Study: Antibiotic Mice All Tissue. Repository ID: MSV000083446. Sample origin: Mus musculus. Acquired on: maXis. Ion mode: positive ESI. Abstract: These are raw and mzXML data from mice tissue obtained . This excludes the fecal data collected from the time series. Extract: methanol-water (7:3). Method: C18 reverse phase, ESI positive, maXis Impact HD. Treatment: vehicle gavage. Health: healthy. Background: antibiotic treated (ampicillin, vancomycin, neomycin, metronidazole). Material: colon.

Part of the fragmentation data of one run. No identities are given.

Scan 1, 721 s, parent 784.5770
**++ (4-15%)** 723.482,679.447,600.422,599.502,583.887,577.521,560.493,447.236,389.253,275.820,273.183,185.074,159.138,146.945,141.050,117.081,115.074,99.082,86.100
**+++ (15-50%)** 782.567,146.984
**++++ (50-100%)** 184.073

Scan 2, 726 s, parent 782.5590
**+ (0-4%)** 737.518,679.460,563.366,562.512,557.048,447.312,429.290,373.237,295.163,263.248,217.037,176.064,99.079,82.075
**++ (4-15%)** 723.514,621.431,600.508,599.497,597.492,577.525,560.492,505.333,496.325,409.270,233.175,185.075,176.038,175.135,115.074
**+++ (15-50%)** 782.569,146.981
**++++ (50-100%)** 184.074

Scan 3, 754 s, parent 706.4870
**++ (4-15%)** 391.211,298.024,255.153,133.083
**+++ (15-50%)** 642.519,184.073
**++++ (50-100%)** 641.510

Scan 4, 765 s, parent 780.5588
**++ (4-15%)** 737.507,722.485,721.485,721.364,641.516,621.410,598.504,577.517,505.325,496.846,496.331,487.316,438.297,389.255,357.024,313.198,233.175,232.163,186.125,177.115,175.126,157.125,118.090,117.091,115.077
**+++ (15-50%)** 723.483,599.500,447.289
**++++ (50-100%)** 184.073,146.979

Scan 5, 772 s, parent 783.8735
**++ (4-15%)** 781.558,780.555,723.475,653.138,639.587,563.372,542.326,505.316,467.313,409.789,409.252,380.251,289.175,273.185,226.956,186.124,184.038,175.109,175.034,115.077,115.060,99.078,86.094
**++++ (50-100%)** 184.073

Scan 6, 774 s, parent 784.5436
**++ (4-15%)** 782.475,781.553,780.554,742.975,737.514,648.960,646.591,646.546,621.418,473.955,447.296,438.290,435.186,409.264,380.244,311.874,291.217,233.178,215.140,197.128,186.125,185.077,175.037,158.962,157.112,117.097
**+++ (15-50%)** 723.490
**++++ (50-100%)** 782.561,184.073

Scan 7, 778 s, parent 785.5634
**+ (0-4%)** 727.465,679.437,622.431,135.004
**++ (4-15%)** 782.508,724.492,599.502,577.522,447.294,389.261,374.943,270.976,219.149,185.074,184.036,175.135,164.011,84.086
**+++ (15-50%)** 783.572,782.550,146.982
**++++ (50-100%)** 184.073

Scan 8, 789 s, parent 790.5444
**++ (4-15%)** 790.541,729.503,652.553,651.533,649.513,647.525,611.574,609.030,604.529,603.542,342.295,339.290,308.954,282.271,275.163,267.262,265.249,250.043,185.075,184.994,184.038,165.010,154.102,147.102,146.986,146.955,125.132,120.966,109.101
**+++ (15-50%)** 606.547,605.528,164.008
**++++ (50-100%)** 184.073

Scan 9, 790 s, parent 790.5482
**+ (0-4%)** 749.532,728.508,652.525,650.507,649.537,647.490,604.547,421.275,264.226,195.001,168.006,155.149,148.934,135.081,120.965
**++ (4-15%)** 790.540,788.552,786.585,754.571,747.490,651.531,610.587,607.556,603.519,265.242,185.081,164.004,163.983,146.979
**+++ (15-50%)** 606.549,605.546
**++++ (50-100%)** 184.074
